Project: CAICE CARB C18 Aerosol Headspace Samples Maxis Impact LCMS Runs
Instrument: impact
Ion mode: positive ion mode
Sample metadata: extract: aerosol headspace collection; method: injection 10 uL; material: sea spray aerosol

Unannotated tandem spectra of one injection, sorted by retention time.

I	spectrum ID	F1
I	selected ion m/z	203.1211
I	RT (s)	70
m/z, intensidad
119.059, 22
131.060, 28
132.068, 45
133.076, 100
157.074, 21
159.090, 49
174.102, 22
185.108, 28
187.086, 31
203.119, 37
//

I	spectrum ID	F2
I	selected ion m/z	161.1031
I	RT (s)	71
m/z, intensidad
118.052, 2
119.060, 11
145.077, 100
146.083, 48
147.086, 3
//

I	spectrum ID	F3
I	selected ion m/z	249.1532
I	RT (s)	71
m/z, intensidad
131.060, 16
132.068, 13
159.092, 100
160.094, 10
171.092, 13
177.102, 86
178.104, 9
185.107, 28
213.103, 25
231.112, 24
//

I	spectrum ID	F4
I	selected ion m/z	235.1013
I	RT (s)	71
m/z, intensidad
132.067, 21
145.074, 19
156.067, 22
157.076, 100
158.082, 65
169.074, 24
171.092, 64
199.087, 65
215.118, 21
217.097, 47
//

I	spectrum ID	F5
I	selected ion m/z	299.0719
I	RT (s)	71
m/z, intensidad
125.029, 19
137.076, 15
141.021, 27
143.032, 34
153.042, 15
161.051, 24
161.109, 15
169.017, 100
187.028, 65
205.038, 44
//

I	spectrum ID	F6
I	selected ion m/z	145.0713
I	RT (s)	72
m/z, intensidad
86.891, 12
91.053, 15
92.049, 32
118.051, 13
119.058, 20
128.051, 12
131.028, 12
131.060, 52
132.067, 100
133.069, 13
//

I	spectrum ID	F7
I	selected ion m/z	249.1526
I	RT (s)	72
m/z, intensidad
131.059, 51
132.066, 36
159.092, 95
160.095, 33
171.089, 28
177.103, 100
185.106, 57
189.099, 25
213.102, 30
229.136, 21
//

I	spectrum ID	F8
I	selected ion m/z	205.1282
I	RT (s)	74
m/z, intensidad
119.057, 33
131.061, 30
132.066, 37
145.076, 100
146.082, 67
159.092, 30
171.091, 21
172.098, 32
185.108, 42
187.123, 64
//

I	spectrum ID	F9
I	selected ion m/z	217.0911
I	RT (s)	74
m/z, intensidad
98.973, 40
119.059, 52
131.058, 68
132.067, 100
132.957, 75
145.074, 39
156.068, 28
169.073, 37
171.092, 79
173.107, 58
//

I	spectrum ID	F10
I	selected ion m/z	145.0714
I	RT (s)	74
m/z, intensidad
75.991, 5
92.049, 8
93.052, 7
118.051, 9
119.059, 14
121.065, 4
131.058, 9
132.067, 34
133.962, 5
145.075, 100
//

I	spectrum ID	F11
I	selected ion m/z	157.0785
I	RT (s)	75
m/z, intensidad
79.016, 8
96.079, 8
97.991, 8
109.059, 7
118.857, 9
119.062, 13
131.057, 8
144.948, 8
145.077, 100
146.086, 88
//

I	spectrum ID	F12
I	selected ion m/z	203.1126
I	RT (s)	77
m/z, intensidad
119.060, 9
132.068, 3
145.076, 100
146.081, 22
157.077, 3
159.090, 5
163.014, 4
171.091, 4
185.106, 6
187.125, 7
//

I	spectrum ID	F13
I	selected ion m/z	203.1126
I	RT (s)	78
m/z, intensidad
119.060, 7
131.062, 2
145.076, 100
146.083, 14
170.082, 2
172.100, 4
185.108, 4
187.122, 3
//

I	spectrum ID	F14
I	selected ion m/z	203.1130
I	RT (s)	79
m/z, intensidad
119.059, 10
145.076, 100
146.082, 17
159.093, 3
//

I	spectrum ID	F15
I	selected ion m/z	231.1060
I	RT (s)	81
m/z, intensidad
116.911, 15
131.058, 44
132.066, 34
132.956, 17
142.953, 23
169.074, 24
171.091, 35
185.105, 100
191.973, 21
213.103, 40
//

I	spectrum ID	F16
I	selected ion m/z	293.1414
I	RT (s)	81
m/z, intensidad
131.061, 29
131.952, 18
132.956, 28
145.075, 50
149.961, 19
173.963, 29
191.972, 42
229.130, 33
257.133, 100
275.139, 18
//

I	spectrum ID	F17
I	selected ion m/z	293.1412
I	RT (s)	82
m/z, intensidad
119.058, 14
132.068, 27
145.074, 21
159.053, 16
183.090, 24
229.134, 53
239.118, 22
257.128, 100
258.133, 15
275.142, 46
//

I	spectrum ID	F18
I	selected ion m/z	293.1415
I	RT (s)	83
m/z, intensidad
131.059, 35
132.068, 24
145.076, 23
183.092, 27
197.106, 19
215.116, 19
229.134, 47
239.117, 26
257.129, 100
275.142, 42
//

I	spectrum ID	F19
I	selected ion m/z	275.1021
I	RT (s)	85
m/z, intensidad
132.956, 25
145.075, 25
161.109, 42
173.962, 33
191.974, 32
241.132, 38
255.147, 82
256.149, 27
259.148, 39
273.161, 100
//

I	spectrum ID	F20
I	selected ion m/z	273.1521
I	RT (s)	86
m/z, intensidad
132.066, 58
132.959, 90
133.075, 62
145.076, 93
150.967, 35
173.962, 50
191.971, 35
213.140, 56
215.116, 42
255.152, 100
//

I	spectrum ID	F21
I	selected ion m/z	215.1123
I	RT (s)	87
m/z, intensidad
132.066, 23
132.958, 100
133.073, 29
142.952, 45
150.965, 27
157.073, 20
169.076, 20
171.093, 27
199.087, 21
199.122, 22
//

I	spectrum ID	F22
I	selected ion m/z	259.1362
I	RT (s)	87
m/z, intensidad
98.974, 59
116.986, 22
119.065, 31
169.072, 18
197.105, 21
199.122, 74
211.125, 19
225.107, 16
241.133, 100
242.133, 17
//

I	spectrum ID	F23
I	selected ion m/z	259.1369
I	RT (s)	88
m/z, intensidad
98.974, 100
119.061, 37
131.059, 27
134.995, 18
145.039, 16
197.110, 49
198.112, 28
199.123, 56
241.134, 99
242.141, 19
//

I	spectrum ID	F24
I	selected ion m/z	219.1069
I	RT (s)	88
m/z, intensidad
98.973, 29
131.058, 17
132.063, 20
133.079, 28
145.073, 17
157.078, 100
158.085, 39
159.088, 21
173.109, 16
175.089, 27
//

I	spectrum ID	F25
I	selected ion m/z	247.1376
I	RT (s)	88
m/z, intensidad
131.059, 53
132.066, 33
145.076, 31
169.071, 23
170.080, 30
183.090, 30
197.107, 26
199.122, 31
213.102, 34
229.136, 100
//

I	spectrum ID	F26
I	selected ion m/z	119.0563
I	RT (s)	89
m/z, intensidad
91.883, 5
92.058, 9
95.032, 6
112.058, 10
119.060, 100
//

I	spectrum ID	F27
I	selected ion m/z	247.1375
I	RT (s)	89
m/z, intensidad
131.060, 18
132.069, 15
133.075, 18
145.076, 42
170.083, 10
183.094, 12
199.124, 39
211.123, 14
229.135, 100
230.138, 17
//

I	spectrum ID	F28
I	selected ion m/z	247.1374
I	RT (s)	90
m/z, intensidad
131.060, 38
132.068, 43
133.074, 23
145.076, 81
183.095, 19
199.122, 49
213.104, 24
217.133, 23
229.134, 100
230.134, 35
//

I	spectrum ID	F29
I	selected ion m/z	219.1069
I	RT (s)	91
m/z, intensidad
131.060, 20
132.068, 38
133.070, 3
145.076, 11
158.083, 5
159.092, 5
173.108, 100
174.111, 11
201.103, 66
202.106, 5
//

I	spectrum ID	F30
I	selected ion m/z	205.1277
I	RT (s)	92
m/z, intensidad
131.059, 60
132.067, 47
145.076, 100
146.082, 43
156.069, 24
157.076, 16
171.092, 22
172.099, 38
185.107, 29
187.125, 42
//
